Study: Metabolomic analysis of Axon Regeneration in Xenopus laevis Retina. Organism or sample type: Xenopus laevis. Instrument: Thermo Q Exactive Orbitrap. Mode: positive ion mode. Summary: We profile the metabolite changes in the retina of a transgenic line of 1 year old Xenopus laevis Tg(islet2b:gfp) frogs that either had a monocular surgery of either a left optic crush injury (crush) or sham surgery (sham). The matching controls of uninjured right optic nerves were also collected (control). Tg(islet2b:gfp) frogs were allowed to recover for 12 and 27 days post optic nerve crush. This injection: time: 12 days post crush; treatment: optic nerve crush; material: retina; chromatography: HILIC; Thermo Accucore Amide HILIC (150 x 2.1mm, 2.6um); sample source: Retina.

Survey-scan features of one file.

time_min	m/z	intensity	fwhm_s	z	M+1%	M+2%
14.81	301.075	9.3e5	3	-	-	-
14.81	391.193	9.3e5	3	1	24	-
14.81	308.243	9.2e5	3	-	-	-
14.81	664.463	8.9e5	3	1	44	-
14.81	280.300	8.9e5	3	1	15	-
14.81	348.326	8.9e5	3	1	19	20
14.81	330.315	8.7e5	3	1	22	-
14.81	147.121	8.2e5	3	-	-	-
14.81	254.284	8.2e5	3	-	-	-
14.81	81.045	8.1e5	3	-	-	-
14.81	537.339	8.1e5	3	1	34	-
14.81	365.157	8.1e5	3	1	26	-
14.81	123.079	8.1e5	3	-	-	-
14.81	300.201	8.0e5	3	-	-	-
14.81	226.951	8.0e5	3	-	-	-
14.81	141.102	7.8e5	3	-	-	-
14.81	318.292	7.8e5	3	1	20	58
14.81	344.228	7.7e5	3	1	8	-
14.81	118.086	7.7e5	3	-	-	-
14.81	158.154	7.7e5	3	-	-	-
14.81	202.180	7.6e5	3	-	-	-
14.81	150.128	7.3e5	3	-	-	-
14.81	101.108	7.1e5	5	-	-	-
14.81	685.392	7.1e5	3	1	36	-
14.81	302.284	7.1e5	3	1	28	-
14.81	393.209	7.1e5	3	1	8	-
14.81	495.090	6.9e5	3	1	28	-
14.81	172.170	6.8e5	3	-	-	-
14.81	314.305	6.7e5	3	1	21	-
14.81	405.053	6.7e5	3	1	27	46
14.81	271.151	6.7e5	3	-	-	-
14.81	581.366	6.5e5	3	1	29	-
14.81	388.254	6.5e5	3	-	-	-
14.81	222.170	6.4e5	3	-	-	-
14.81	409.183	6.3e5	3	-	-	-
14.81	509.287	6.3e5	3	1	23	-
14.81	488.358	6.1e5	3	1	28	-
14.81	336.274	6.1e5	3	-	-	-
14.81	729.418	6.1e5	3	1	39	-
14.81	129.139	5.9e5	4	-	-	-
14.81	144.138	5.7e5	3	-	-	-
14.81	708.489	5.7e5	3	1	45	-
14.81	94.066	5.7e5	4	-	-	-
14.81	212.149	5.7e5	3	-	-	-
14.81	116.144	5.6e5	3	-	-	-
14.81	108.081	5.6e5	3	-	-	-
14.81	277.105	5.6e5	3	-	-	-
14.81	233.078	5.5e5	3	-	-	-
14.81	228.269	5.5e5	3	-	-	-
14.81	625.392	5.5e5	3	1	29	-
14.81	374.341	5.5e5	3	1	32	-
14.81	479.095	5.4e5	3	1	25	-
14.81	350.167	5.4e5	3	1	27	-
14.81	174.149	5.4e5	4	-	-	-
14.81	321.131	5.4e5	3	-	-	-
14.81	193.181	5.3e5	3	-	-	-
14.81	155.154	5.3e5	3	-	-	-
14.81	432.280	5.2e5	3	-	-	-
14.81	186.185	5.2e5	3	-	-	-
14.81	108.058	5.1e5	3	-	-	-
14.81	268.212	5.1e5	3	-	-	-
14.81	380.213	4.9e5	3	1	25	-
14.81	342.336	4.9e5	3	1	34	-
14.81	449.287	4.9e5	3	1	28	-
14.81	200.201	4.8e5	3	-	-	-
14.81	188.164	4.8e5	3	-	-	-
14.81	117.102	4.8e5	3	-	-	-
14.81	173.078	4.8e5	5	-	-	-
14.81	669.418	4.7e5	4	1	27	-
14.81	326.378	4.7e5	3	-	-	-
14.81	453.209	4.7e5	3	-	-	-
14.81	233.201	4.6e5	3	-	-	-
14.81	294.279	4.5e5	3	-	-	-
14.81	329.193	4.5e5	3	-	-	-
14.81	169.133	4.4e5	3	-	-	-
14.81	122.097	4.4e5	3	-	-	-
14.81	250.201	4.4e5	4	-	-	-
14.81	174.185	4.4e5	3	-	-	-
14.81	122.073	4.3e5	3	-	-	-
14.81	106.065	4.3e5	3	-	-	-
14.81	87.092	4.3e5	3	-	-	-
14.81	71.074	4.3e5	5	-	-	-
14.81	214.216	4.2e5	3	-	-	-
14.81	511.085	4.2e5	3	-	-	-
14.81	228.232	4.1e5	3	-	-	-
14.81	368.425	4.0e5	3	-	-	-
14.81	278.067	3.9e5	4	2	45	-
14.81	328.233	3.8e5	3	-	-	-
14.81	90.977	3.8e5	3	-	-	-
14.81	437.235	3.8e5	3	-	-	-
14.81	90.092	3.8e5	3	-	-	-
14.81	157.170	3.8e5	3	-	-	-
14.81	326.253	3.8e5	3	-	-	-
14.81	444.331	3.8e5	3	-	-	-
14.81	375.162	3.7e5	4	-	-	-
14.81	136.112	3.7e5	3	-	-	-
14.81	178.123	3.7e5	3	-	-	-
14.81	289.141	3.7e5	4	-	-	-
14.81	259.151	3.7e5	4	-	-	-
14.81	425.287	3.6e5	3	-	-	-
14.81	195.123	3.6e5	3	-	-	-
14.81	341.266	3.6e5	3	-	-	-
14.81	88.076	3.6e5	5	-	-	-
14.81	347.183	3.6e5	3	-	-	-
14.81	371.240	3.5e5	3	-	-	-
14.81	120.081	3.5e5	3	-	-	-
14.81	270.315	3.5e5	3	-	-	-
14.81	497.236	3.5e5	3	-	-	-
14.81	128.144	3.5e5	4	-	-	-
14.81	272.294	3.5e5	3	-	-	-
14.81	773.445	3.4e5	3	1	45	-
14.81	403.193	3.4e5	4	-	-	-
14.81	310.274	3.4e5	3	-	-	-
14.81	322.135	3.3e5	4	-	-	-
14.81	245.136	3.3e5	3	-	-	-
14.81	130.123	3.3e5	3	-	-	-
14.81	405.261	3.3e5	3	-	-	-
14.81	752.515	3.3e5	3	1	59	-
14.81	328.321	3.2e5	3	-	-	-
14.81	91.055	3.2e5	4	-	-	-
14.81	186.149	3.2e5	3	-	-	-
14.81	476.306	3.1e5	3	-	-	-
14.81	242.284	3.1e5	3	-	-	-
14.81	81.988	3.0e5	3	-	-	-
14.81	373.219	3.0e5	3	-	-	-
14.81	557.179	3.0e5	4	-	-	-
14.81	181.170	3.0e5	5	-	-	-
14.81	389.250	3.0e5	3	-	-	-
14.81	481.262	3.0e5	4	-	-	-
14.81	158.964	2.9e5	4	-	-	-
14.81	294.939	2.9e5	3	-	-	-
14.81	242.248	2.9e5	3	-	-	-
14.81	312.362	2.9e5	3	-	-	-
14.81	126.128	2.9e5	4	-	-	-
14.81	87.094	2.9e5	3	-	-	-
14.81	378.198	2.8e5	4	-	-	-
14.81	196.144	2.8e5	3	-	-	-
14.81	158.118	2.7e5	3	-	-	-
14.81	713.444	2.7e5	4	-	-	-
14.81	344.295	2.7e5	4	-	-	-
14.81	327.250	2.7e5	4	-	-	-
14.81	85.077	2.7e5	8	-	-	-
14.81	231.120	2.6e5	3	-	-	-
14.81	99.092	2.6e5	5	-	-	-
14.81	106.087	2.6e5	3	-	-	-
14.81	472.363	2.6e5	3	-	-	-
14.81	408.245	2.6e5	4	-	-	-
14.81	162.128	2.5e5	3	-	-	-
14.81	465.261	2.5e5	4	-	-	-
14.81	362.926	2.5e5	4	-	-	-
14.81	205.191	2.5e5	5	-	-	-
14.81	208.133	2.5e5	3	-	-	-
14.81	315.178	2.5e5	3	-	-	-
14.81	339.129	2.5e5	4	-	-	-
14.81	355.282	2.4e5	3	-	-	-
14.81	516.389	2.4e5	3	-	-	-
14.81	428.337	2.3e5	6	-	-	-
14.81	474.291	2.3e5	3	-	-	-
14.81	340.321	2.3e5	4	-	-	-
14.81	210.134	2.3e5	4	-	-	-
14.81	329.172	2.3e5	4	-	-	-
14.81	109.076	2.3e5	4	-	-	-
14.81	183.162	2.3e5	3	-	-	-
14.81	796.541	2.3e5	3	-	-	-
14.81	366.292	2.3e5	3	-	-	-
14.81	197.165	2.2e5	3	-	-	-
14.81	368.352	2.2e5	4	-	-	-
14.81	172.133	2.2e5	4	-	-	-
14.81	169.170	2.2e5	4	-	-	-
14.81	220.206	2.2e5	4	-	-	-
14.81	354.285	2.2e5	3	-	-	-
14.81	388.393	2.2e5	4	-	-	-
14.81	268.263	2.1e5	3	-	-	-
14.81	358.346	2.1e5	4	-	-	-
14.81	587.275	2.1e5	4	-	-	-
14.81	631.300	2.1e5	3	-	-	-
14.81	153.129	2.1e5	3	-	-	-
14.81	123.092	2.1e5	3	-	-	-
14.81	242.925	2.1e5	3	-	-	-
14.81	140.068	2.0e5	4	-	-	-
14.81	121.975	2.0e5	6	-	-	-
14.81	124.076	2.0e5	3	-	-	-
14.81	114.105	2.0e5	3	-	-	-
14.81	138.068	2.0e5	4	-	-	-
14.81	168.113	2.0e5	3	-	-	-
14.81	143.118	2.0e5	4	-	-	-
14.81	200.164	1.9e5	3	-	-	-
14.81	242.211	1.9e5	4	-	-	-
14.81	165.139	1.9e5	3	-	-	-
14.81	146.154	1.9e5	4	-	-	-
14.81	291.216	1.9e5	3	-	-	-
14.81	229.141	1.9e5	4	-	-	-
14.81	148.124	1.9e5	4	-	-	-
14.81	183.149	1.9e5	4	-	-	-
14.81	356.315	1.8e5	3	-	-	-
14.83	342.102	2.8e5	6	1	21	-
14.95	75.100	1.8e6	4	-	-	-
14.95	79.990	1.7e6	4	-	-	-
14.95	277.114	1.4e6	4	1	23	-
14.95	97.076	1.4e6	4	-	-	-
